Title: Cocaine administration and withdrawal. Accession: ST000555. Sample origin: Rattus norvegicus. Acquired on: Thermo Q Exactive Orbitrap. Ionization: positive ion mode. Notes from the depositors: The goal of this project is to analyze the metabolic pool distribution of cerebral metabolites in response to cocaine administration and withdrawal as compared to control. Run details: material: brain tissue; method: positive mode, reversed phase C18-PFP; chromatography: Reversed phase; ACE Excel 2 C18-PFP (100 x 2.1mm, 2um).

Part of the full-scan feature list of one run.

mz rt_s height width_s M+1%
299.1 40 3.6e4 3 -
370.7 40 3.4e4 4 -
269.3 40 2.9e4 3 -
265.1 40 8.8e4 2 -
180.0 40 8.7e4 2 -
312.9 40 4.8e4 3 -
112.2 40 3.8e4 1 -
332.1 41 6.8e4 2 -
319.8 41 6.7e4 3 -
174.2 41 4.9e4 3 -
366.9 41 3.5e4 2 -
241.1 41 1.1e5 2 23
367.8 41 1.1e5 2 34
183.1 41 7.8e4 3 -
374.9 41 7.4e4 2 -
465.0 41 6.8e4 2 -
245.7 41 6.3e4 2 -
374.0 41 5.5e4 2 -
343.8 41 4.9e4 2 -
339.1 41 4.6e4 3 -
213.0 41 2.7e4 3 -
365.9 41 2.6e4 2 -
383.8 41 1.2e5 2 14
187.2 41 7.9e4 4 -
481.8 41 7.0e4 2 16
378.1 41 7.0e4 2 -
202.1 41 6.1e4 3 -
458.5 41 5.5e4 2 26
349.2 41 5.4e4 3 -
360.9 41 4.5e4 4 -
268.1 41 4.5e4 2 -
251.2 41 4.2e4 4 -
331.4 41 3.4e4 3 -
383.0 41 3.2e4 3 -
344.9 41 3.1e4 5 -
376.7 42 1.1e5 2 -
352.9 42 8.8e4 2 12
261.0 42 7.7e4 3 -
159.1 42 6.9e4 3 -
152.3 42 6.7e4 4 -
